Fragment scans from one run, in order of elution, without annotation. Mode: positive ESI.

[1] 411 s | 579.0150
major, above 20% of base peak:
89.059; 121.064; 133.085; 144.077; 166.090; 177.111; 247.204; 291.230; 363.175; 407.199; 451.226; 495.250
moderate, 5-20%:
147.079; 165.090; 188.102; 221.137; 248.207; 452.228

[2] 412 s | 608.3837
major, above 20% of base peak:
89.062; 133.089; 177.117; 247.211; 605.434; 606.438
moderate, 5-20%:
121.068; 144.081; 147.084; 165.095; 166.095; 188.108; 291.238; 363.187; 407.212; 451.239; 495.265; 539.292

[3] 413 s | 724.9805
major, above 20% of base peak:
89.063; 121.069; 133.091; 144.083; 166.097; 177.119; 247.215; 291.243; 407.219; 451.245
moderate, 5-20%:
87.048; 147.086; 165.098; 188.111; 221.148; 248.219; 292.247; 495.273

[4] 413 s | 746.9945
major, above 20% of base peak:
89.063; 133.091; 144.083; 166.097; 177.119; 247.215; 291.243; 407.219; 451.246
moderate, 5-20%:
121.070; 147.086; 165.097; 188.111; 210.126; 221.147; 248.218; 292.246; 495.273

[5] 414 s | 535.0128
major, above 20% of base peak:
89.063; 121.070; 133.091; 144.083; 147.085; 166.097; 177.119; 247.215; 291.243; 363.191; 407.218; 451.247; 495.273
moderate, 5-20%:
165.097; 221.149; 337.219; 452.248; 533.364

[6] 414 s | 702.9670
major, above 20% of base peak:
89.063; 121.070; 133.091; 144.083; 166.098; 177.119; 247.215; 291.243; 407.219; 451.245
moderate, 5-20%:
147.086; 165.097; 188.111; 210.126; 221.148; 248.219; 292.246; 495.273

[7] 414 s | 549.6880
major, above 20% of base peak:
89.063; 121.069; 133.091; 144.083; 147.086; 165.098; 166.097; 177.119; 221.147; 247.216; 291.243; 363.191; 407.217; 451.245; 495.273; 547.388
moderate, 5-20%:
85.104; 452.249

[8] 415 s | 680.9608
major, above 20% of base peak:
89.064; 121.071; 133.093; 144.084; 166.099; 177.121; 247.218; 291.246; 407.223; 451.252
moderate, 5-20%:
147.088; 165.100; 188.114; 221.150; 248.222; 292.249; 365.153; 495.279

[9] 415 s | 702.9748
major, above 20% of base peak:
89.064; 121.071; 133.093; 144.084; 166.099; 177.121; 247.218; 291.246; 407.222; 451.251
moderate, 5-20%:
147.088; 165.099; 188.113; 210.128; 221.149; 248.222; 292.250; 495.278

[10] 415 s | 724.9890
major, above 20% of base peak:
89.064; 121.071; 133.093; 144.084; 166.099; 177.121; 247.218; 291.246; 407.223; 451.251
moderate, 5-20%:
147.088; 165.099; 188.113; 210.128; 221.150; 248.221; 292.249; 495.277

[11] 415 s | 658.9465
major, above 20% of base peak:
89.064; 121.071; 133.093; 144.084; 166.099; 177.121; 247.218; 291.246; 407.221; 451.250
moderate, 5-20%:
147.088; 165.099; 188.113; 221.149; 248.221; 292.250; 363.195; 495.278

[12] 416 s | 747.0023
major, above 20% of base peak:
89.064; 133.093; 144.084; 166.098; 177.121; 247.218; 291.246; 407.223; 451.250
moderate, 5-20%:
121.071; 147.088; 165.099; 175.105; 188.113; 221.149; 248.221; 292.249; 495.279

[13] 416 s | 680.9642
major, above 20% of base peak:
89.065; 121.072; 133.094; 144.085; 166.100; 177.122; 247.219; 291.248; 407.225; 451.253
moderate, 5-20%:
147.089; 165.100; 188.114; 221.152; 248.222; 292.250; 365.156; 495.281

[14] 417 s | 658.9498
major, above 20% of base peak:
89.065; 121.072; 133.093; 144.085; 165.100; 166.100; 177.122; 247.219; 291.247; 407.225; 451.252; 495.282
moderate, 5-20%:
147.088; 188.114; 221.151; 248.222; 292.251; 363.196

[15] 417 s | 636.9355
major, above 20% of base peak:
89.065; 121.072; 133.093; 144.086; 165.100; 166.100; 177.122; 247.219; 291.247; 407.225; 451.252; 495.281
moderate, 5-20%:
147.088; 188.114; 221.151; 248.223; 292.251; 633.449

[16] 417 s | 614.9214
major, above 20% of base peak:
89.065; 121.071; 133.093; 144.085; 147.089; 165.101; 166.100; 177.122; 247.219; 291.248; 407.225; 451.253; 495.281
moderate, 5-20%:
188.114; 221.151; 248.223; 292.251; 363.197

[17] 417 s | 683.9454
major, above 20% of base peak:
683.945
moderate, 5-20%:
89.064; 133.093; 144.085; 166.100; 177.122; 247.219; 291.248; 407.225; 451.253; 495.281; 680.434; 680.938
minor, below 5%:
121.072; 147.089; 188.114; 363.196; 681.442

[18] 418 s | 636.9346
major, above 20% of base peak:
89.065; 121.071; 133.093; 144.085; 147.089; 166.100; 177.122; 247.218; 291.246; 407.224; 451.252; 495.280
moderate, 5-20%:
85.106; 165.100; 188.113; 221.150; 248.222; 633.447

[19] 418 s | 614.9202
major, above 20% of base peak:
89.065; 121.071; 133.093; 144.085; 147.088; 165.100; 166.100; 177.122; 247.218; 291.247; 407.224; 451.253; 495.281
moderate, 5-20%:
85.106; 188.114; 221.150; 248.222; 363.196

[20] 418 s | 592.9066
major, above 20% of base peak:
89.065; 121.071; 133.093; 144.085; 147.089; 165.100; 166.099; 177.122; 247.218; 291.247; 407.223; 451.252; 495.280
moderate, 5-20%:
188.114; 221.151; 248.222; 589.420; 590.425

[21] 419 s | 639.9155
major, above 20% of base peak:
639.915
moderate, 5-20%:
89.065; 133.093; 144.085; 166.099; 177.122; 247.218; 407.224; 451.252; 636.404; 636.907
minor, below 5%:
121.071; 147.088; 188.113; 291.247; 363.196; 495.279; 637.409

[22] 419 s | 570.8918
major, above 20% of base peak:
89.064; 121.072; 133.093; 144.085; 147.088; 165.100; 166.099; 177.122; 247.219; 291.247; 407.225; 451.251; 495.280; 567.246; 568.250; 569.254
moderate, 5-20%:
85.105; 248.222

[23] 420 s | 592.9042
major, above 20% of base peak:
89.064; 121.071; 133.093; 144.085; 165.099; 166.099; 177.121; 247.217; 291.245; 407.223; 451.250; 495.280; 589.416
moderate, 5-20%:
85.105; 147.088; 221.149; 248.221; 590.421

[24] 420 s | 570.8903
major, above 20% of base peak:
89.064; 121.071; 133.092; 144.084; 177.121; 247.217; 291.246; 407.222; 451.250; 495.279; 567.244; 568.248; 569.250
moderate, 5-20%:
85.106; 147.088; 165.099; 166.099; 347.126

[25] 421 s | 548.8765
major, above 20% of base peak:
89.064; 121.071; 133.093; 144.084; 147.088; 165.100; 166.099; 177.121; 247.218; 291.246; 407.221; 451.249; 495.278; 545.389; 546.394
moderate, 5-20%:
248.222; 257.177; 337.120

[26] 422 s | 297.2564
major, above 20% of base peak:
81.074; 95.090; 109.107; 135.123; 155.152; 169.131; 169.168; 183.148
moderate, 5-20%:
79.059; 83.090; 93.074; 107.091; 137.140; 153.136; 170.133; 184.151; 251.248; 279.245

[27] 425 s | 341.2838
major, above 20% of base peak:
105.039; 163.085; 341.284
minor, below 5%:
81.073; 106.044; 117.008; 142.949; 147.126; 164.087; 339.229

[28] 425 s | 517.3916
major, above 20% of base peak:
517.396
minor, below 5%:
85.105; 89.064; 133.093; 144.087; 177.122; 333.208; 515.345

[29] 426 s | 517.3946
major, above 20% of base peak:
517.399
minor, below 5%:
85.107; 89.065; 121.072; 133.094; 144.086; 166.101; 177.122; 188.113; 221.151; 251.096; 289.177; 333.208; 375.219; 419.251; 515.351

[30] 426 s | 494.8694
major, above 20% of base peak:
89.065; 133.094; 144.085; 155.020; 166.099; 177.122; 241.230; 333.208; 493.269; 493.336
moderate, 5-20%:
71.090; 85.107; 98.990; 221.154; 251.095; 289.181; 375.222; 477.318

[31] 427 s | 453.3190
major, above 20% of base peak:
450.309; 453.319
moderate, 5-20%:
89.066; 133.094; 177.122; 241.231; 277.111; 450.812; 451.316
minor, below 5%:
207.069; 233.084; 242.237; 251.094; 289.180; 333.209; 353.219; 371.233; 428.295

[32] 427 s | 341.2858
major, above 20% of base peak:
105.040; 163.086; 339.240; 341.285
moderate, 5-20%:
321.229; 322.231
minor, below 5%:
95.089; 109.108; 135.126; 163.041; 183.081; 207.069; 217.083; 249.134; 251.093; 277.114; 303.204; 335.209

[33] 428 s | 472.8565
major, above 20% of base peak:
85.108; 89.066; 133.094; 144.088; 177.124; 289.177; 470.269; 471.355
moderate, 5-20%:
166.101; 251.098; 261.129; 277.109; 333.205; 339.244; 375.222; 419.247; 427.346; 450.311

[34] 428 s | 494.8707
major, above 20% of base peak:
89.065; 133.095; 155.021; 177.124; 241.230; 333.208
moderate, 5-20%:
85.107; 144.086; 166.102; 221.151; 251.097; 289.180; 339.244; 375.223; 377.233; 419.249; 481.287; 493.271

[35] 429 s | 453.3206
major, above 20% of base peak:
450.311; 453.320
moderate, 5-20%:
89.066; 133.094; 450.812; 451.316
minor, below 5%:
85.107; 144.087; 166.102; 177.124; 207.065; 233.083; 241.230; 251.095; 275.128; 277.114; 419.250; 428.299

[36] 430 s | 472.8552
major, above 20% of base peak:
85.107; 89.065; 133.094; 144.085; 177.122; 289.177; 333.210; 471.321
moderate, 5-20%:
102.075; 166.100; 221.151; 251.095; 277.112; 331.189; 357.251; 375.222; 419.251; 450.308

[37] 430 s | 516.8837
major, above 20% of base peak:
89.066; 133.094; 166.100; 177.123
moderate, 5-20%:
71.090; 85.108; 124.089; 144.086; 221.152; 277.111; 289.179; 333.209; 375.223; 377.236; 419.253; 514.340; 514.846; 515.345

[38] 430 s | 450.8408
major, above 20% of base peak:
85.107; 89.065; 133.094; 144.086; 151.086; 177.124; 207.066; 241.231; 251.093; 277.112; 289.179; 333.206; 339.237; 375.217; 419.250; 428.298; 428.798; 449.307

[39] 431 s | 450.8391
major, above 20% of base peak:
71.090; 85.107; 89.065; 133.093; 144.087; 177.122; 207.066; 251.094; 277.115; 333.205; 428.296; 428.801
moderate, 5-20%:
241.229; 289.179; 375.217; 377.233; 407.231; 449.307

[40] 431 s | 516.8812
major, above 20% of base peak:
89.064; 133.094; 144.086; 166.099; 177.122; 515.341
moderate, 5-20%:
71.089; 85.105; 87.048; 188.115; 221.151; 289.173; 333.205; 377.235; 419.248; 481.286; 514.342; 514.844

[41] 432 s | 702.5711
major, above 20% of base peak:
89.065; 133.094; 177.123; 685.545; 702.573
moderate, 5-20%:
85.106; 113.139; 117.097; 127.155; 134.097; 221.150; 265.180; 315.307; 357.251; 375.262; 503.332; 639.521; 686.547

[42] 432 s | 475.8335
major, above 20% of base peak:
472.825; 473.370; 475.833
moderate, 5-20%:
89.065; 133.094; 177.122; 473.329
minor, below 5%:
144.086; 166.099; 221.152; 289.178; 333.206; 375.218; 419.243; 450.807; 472.325; 473.821; 474.325

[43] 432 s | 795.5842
major, above 20% of base peak:
795.584
minor, below 5%:
133.094; 337.123; 792.636; 793.569

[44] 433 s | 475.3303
major, above 20% of base peak:
472.322; 473.368; 475.330
moderate, 5-20%:
89.064; 133.093; 472.823
minor, below 5%:
85.106; 144.085; 166.099; 177.121; 251.091; 277.109; 289.176; 331.191; 333.206; 375.216; 419.246; 450.311

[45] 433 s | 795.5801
major, above 20% of base peak:
795.581
minor, below 5%:
133.093; 337.121; 792.629; 793.566

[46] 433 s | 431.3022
major, above 20% of base peak:
428.292; 428.795; 429.339; 431.302
moderate, 5-20%:
89.064; 133.093; 207.063; 233.084; 251.094; 277.111; 406.277; 406.783; 429.797
minor, below 5%:
161.143; 189.053; 205.101; 321.137; 365.170

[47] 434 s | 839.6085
major, above 20% of base peak:
839.609
minor, below 5%:
89.064; 133.094; 177.121; 835.659; 836.659; 837.595

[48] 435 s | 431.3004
major, above 20% of base peak:
428.291; 428.792; 429.295; 429.339; 431.300
moderate, 5-20%:
89.065; 207.065; 233.081; 251.093; 277.108; 406.276; 406.779; 429.793
minor, below 5%:
85.107; 133.094; 274.186; 333.206; 365.167

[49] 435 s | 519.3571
major, above 20% of base peak:
517.394; 519.356
moderate, 5-20%:
133.093; 516.349; 516.848
minor, below 5%:
85.106; 89.063; 144.086; 166.099; 177.121; 221.149; 251.092; 289.177; 333.204; 375.217; 377.233; 419.241; 481.388

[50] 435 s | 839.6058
major, above 20% of base peak:
839.607
minor, below 5%:
89.064; 133.092; 177.121; 835.656; 836.658; 837.590

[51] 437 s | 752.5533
major, above 20% of base peak:
751.550; 752.553

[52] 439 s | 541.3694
major, above 20% of base peak:
541.370
moderate, 5-20%:
133.093; 538.360; 538.860
minor, below 5%:
85.105; 89.064; 103.044; 144.084; 166.098; 177.120; 221.148; 289.175; 333.205; 334.206; 377.230; 487.379; 525.313; 539.362

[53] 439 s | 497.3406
major, above 20% of base peak:
497.341
moderate, 5-20%:
133.092; 494.332; 494.833; 495.334
minor, below 5%:
85.105; 89.064; 103.045; 144.083; 166.098; 177.122; 277.109; 289.175; 333.201; 375.216; 419.243; 472.317; 481.281

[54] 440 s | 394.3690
major, above 20% of base peak:
71.088; 85.105; 89.063; 133.092; 151.104; 195.132; 337.219; 355.232; 373.241; 377.344
moderate, 5-20%:
107.075; 127.154; 177.119; 196.137; 327.195; 356.234; 371.203; 372.203

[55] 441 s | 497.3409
major, above 20% of base peak:
497.341
moderate, 5-20%:
89.064; 133.091; 177.120; 494.331; 494.834
minor, below 5%:
85.105; 103.043; 144.084; 166.098; 221.151; 251.093; 277.107; 333.202; 443.349; 445.215; 481.280; 495.336

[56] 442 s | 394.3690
major, above 20% of base peak:
85.105; 89.064; 133.092; 151.103; 177.122; 195.132; 337.217; 355.230; 373.243
moderate, 5-20%:
71.089; 145.110; 327.201; 355.192; 356.231; 371.194; 374.241; 377.343; 378.347

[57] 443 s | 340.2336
major, above 20% of base peak:
207.064; 251.092; 277.109; 340.234
moderate, 5-20%:
105.038; 161.073; 163.035; 163.084; 181.046; 183.086; 189.053; 227.113; 233.081; 318.219; 321.135
minor, below 5%:
145.025; 205.103; 318.723

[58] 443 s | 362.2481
major, above 20% of base peak:
362.249
moderate, 5-20%:
105.039; 161.074; 163.034; 163.084; 181.047; 183.086; 205.100; 207.062; 233.080; 249.127; 251.092; 277.107; 321.136; 340.237; 340.738
minor, below 5%:
89.029; 145.093

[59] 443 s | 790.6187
major, above 20% of base peak:
89.064; 133.092; 177.120; 183.220; 773.592; 790.619
moderate, 5-20%:
85.105; 99.121; 113.137; 117.097; 127.155; 134.096; 221.148; 227.246; 265.177; 271.276; 315.303; 774.596

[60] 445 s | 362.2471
major, above 20% of base peak:
207.065; 251.090; 362.248
moderate, 5-20%:
105.038; 161.073; 163.035; 163.085; 181.047; 189.051; 205.100; 233.081; 271.144; 277.108; 321.136; 340.232; 340.736
minor, below 5%:
89.028; 225.074

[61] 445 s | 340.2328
major, above 20% of base peak:
233.080; 251.091; 277.108; 340.234
moderate, 5-20%:
105.038; 161.073; 163.035; 163.083; 181.046; 189.052; 205.103; 207.065; 227.115; 249.129; 280.276; 298.285; 318.221; 321.136

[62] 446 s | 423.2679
major, above 20% of base peak:
153.002; 162.987; 180.998
moderate, 5-20%:
134.990; 199.009
minor, below 5%:
106.995; 154.005; 163.989; 182.001; 183.002; 237.062; 255.074; 311.138

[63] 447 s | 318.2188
major, above 20% of base peak:
183.087; 207.063; 233.080; 251.091; 277.108; 318.219
moderate, 5-20%:
89.027; 105.039; 145.024; 149.066; 150.072; 161.072; 163.034; 181.046; 189.051; 205.100; 227.114; 296.203

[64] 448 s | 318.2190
major, above 20% of base peak:
149.067; 163.036; 189.050; 205.101; 207.062; 227.112; 233.079; 251.092; 277.108; 318.218
moderate, 5-20%:
105.039; 145.023; 150.070; 161.072; 181.044; 183.086; 225.072; 296.206

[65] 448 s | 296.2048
major, above 20% of base peak:
161.073; 163.036; 205.101; 207.063; 233.079; 251.090; 277.107; 296.204
moderate, 5-20%:
100.994; 126.047; 139.058; 145.025; 181.045; 183.087; 189.050; 225.074; 234.083; 274.188

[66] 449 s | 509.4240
major, above 20% of base peak:
85.104; 89.064; 133.091; 177.120; 296.205; 296.706; 367.096; 397.182; 441.172; 445.251; 507.327
moderate, 5-20%:
274.195; 285.055; 339.102; 341.116; 349.088; 385.108; 507.223

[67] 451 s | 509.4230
major, above 20% of base peak:
89.064; 133.092; 177.122; 507.322
moderate, 5-20%:
85.106; 95.091; 99.120; 123.122; 127.154; 195.135; 207.066; 296.203; 318.220; 327.213; 337.216; 460.324; 461.225; 506.369

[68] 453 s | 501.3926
major, above 20% of base peak:
501.392
moderate, 5-20%:
337.218
minor, below 5%:
89.063; 251.092; 319.207; 338.221; 355.229; 356.236; 393.245; 443.351; 444.355; 459.320; 467.370; 484.389; 485.361; 498.341; 498.842; 499.376

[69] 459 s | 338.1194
major, above 20% of base peak:
95.088; 251.089; 338.120
moderate, 5-20%:
121.105; 161.072; 163.034; 166.129; 205.102; 207.053; 249.121

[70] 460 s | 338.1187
major, above 20% of base peak:
189.053; 251.093; 338.120
moderate, 5-20%:
95.091; 163.034; 249.125; 336.209

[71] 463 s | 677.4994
major, above 20% of base peak:
677.500
moderate, 5-20%:
337.115; 365.147
minor, below 5%:
133.090; 177.119; 338.118; 366.152; 674.426; 674.486; 675.447; 675.484

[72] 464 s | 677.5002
major, above 20% of base peak:
677.500
moderate, 5-20%:
337.115; 365.148
minor, below 5%:
89.062; 133.091; 338.118; 366.151; 674.471; 675.415; 675.479

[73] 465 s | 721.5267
major, above 20% of base peak:
721.527
minor, below 5%:
89.062; 133.092; 308.299; 365.147; 718.484; 719.481

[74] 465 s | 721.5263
major, above 20% of base peak:
721.527
minor, below 5%:
89.063; 133.091; 308.300; 718.437; 718.502; 719.499

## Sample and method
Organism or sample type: Homo sapiens
Mass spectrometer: impact
Preparation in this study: C18 reversed-phase UHPLC on a Bruker Maxis Impact, positive polarity LC-MS/MS. Solvent blanks, standard mixes and swab blanks run alongside samples.
Sample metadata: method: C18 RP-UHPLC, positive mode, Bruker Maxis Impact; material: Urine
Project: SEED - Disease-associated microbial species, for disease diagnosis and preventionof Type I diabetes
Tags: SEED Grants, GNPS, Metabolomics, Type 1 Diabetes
